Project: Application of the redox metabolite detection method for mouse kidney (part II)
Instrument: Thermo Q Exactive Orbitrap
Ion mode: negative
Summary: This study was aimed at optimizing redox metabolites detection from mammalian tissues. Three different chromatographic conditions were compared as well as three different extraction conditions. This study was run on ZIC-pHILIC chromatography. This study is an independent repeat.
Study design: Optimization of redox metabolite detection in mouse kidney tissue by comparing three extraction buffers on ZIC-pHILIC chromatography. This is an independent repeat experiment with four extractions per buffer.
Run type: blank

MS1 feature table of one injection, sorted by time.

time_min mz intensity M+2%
14.34 168.949 3.1e4 -
14.34 182.010 3.1e4 -
14.34 170.028 3.1e4 -
14.34 313.931 2.9e4 -
14.34 279.233 2.8e4 -
14.34 321.896 2.7e4 -
14.34 300.841 2.5e4 -
14.36 428.839 5.4e4 -
14.36 145.123 5.2e4 -
14.36 188.954 5.0e4 -
14.36 352.895 4.3e4 -
14.36 312.902 4.2e4 -
14.36 282.911 3.5e4 -
14.36 147.030 3.5e4 -
14.36 223.134 3.4e4 -
14.36 259.932 3.2e4 -
14.36 408.900 3.2e4 -
14.36 288.894 3.0e4 -
14.36 348.845 3.0e4 -
14.36 358.881 2.9e4 -
14.36 297.153 2.8e4 -
14.36 318.889 2.6e4 -
14.39 112.986 5.4e4 -
14.39 197.958 5.0e4 -
14.39 394.865 3.8e4 -
14.39 315.886 3.2e4 -
14.39 247.912 3.1e4 -
14.39 234.158 2.9e4 -
14.39 432.898 2.6e4 -
14.39 500.814 2.6e4 -
14.41 213.143 4.4e4 -
14.41 253.217 4.3e4 -
14.41 111.009 3.6e4 -
14.41 319.899 3.4e4 -
14.41 235.954 3.0e4 -
14.41 150.002 2.9e4 -
14.41 249.170 2.8e4 -
14.41 259.920 2.6e4 -
14.41 313.931 2.6e4 -
14.44 346.878 5.6e4 -
14.44 276.901 4.0e4 -
14.44 291.894 3.9e4 -
14.44 284.268 3.8e4 -
14.44 520.809 3.1e4 -
14.44 227.071 3.1e4 -
14.44 344.822 3.1e4 -
14.44 116.080 2.6e4 -
14.44 245.875 2.6e4 -
14.44 248.927 2.5e4 -
14.46 155.108 5.5e4 -
14.46 410.837 5.2e4 -
14.46 166.023 4.7e4 -
14.46 92.022 4.1e4 -
14.46 265.164 3.4e4 -
14.46 141.056 3.3e4 -
14.46 149.097 3.3e4 -
14.46 299.914 2.8e4 -
14.46 300.904 2.8e4 -
14.46 161.009 2.5e4 -
14.49 102.056 5.4e4 -
14.49 122.033 4.9e4 -
14.49 160.936 3.5e4 -
14.49 328.888 3.4e4 -
14.49 137.024 3.3e4 -
14.49 279.233 3.2e4 -
14.49 172.142 3.1e4 -
14.49 252.944 3.0e4 -
14.49 260.848 2.7e4 -
14.49 236.105 2.7e4 -
14.49 392.836 2.7e4 -
14.49 370.845 2.7e4 -
14.49 277.931 2.5e4 -
14.51 172.917 5.4e4 -
14.51 194.896 5.3e4 -
14.51 426.860 4.7e4 -
14.51 182.010 4.6e4 -
14.51 428.825 3.7e4 -
14.51 304.861 3.5e4 -
14.51 187.098 3.0e4 -
14.51 183.103 2.9e4 -
14.51 251.947 2.8e4 -
14.51 247.931 2.7e4 -
14.51 260.880 2.4e4 -
14.51 160.970 2.4e4 -
14.54 112.999 5.1e4 -
14.54 160.949 5.0e4 -
14.54 240.888 4.3e4 -
14.54 398.874 3.2e4 -
14.54 352.858 3.0e4 -
14.54 388.892 2.9e4 -
14.54 259.921 2.7e4 -
14.54 280.873 2.5e4 -
14.54 313.931 2.5e4 -
14.56 156.955 5.3e4 -
14.56 93.019 3.4e4 -
14.56 156.895 3.3e4 -
14.56 350.839 3.3e4 -
14.56 440.860 3.2e4 -
14.56 362.867 3.1e4 -
14.56 335.902 3.0e4 -
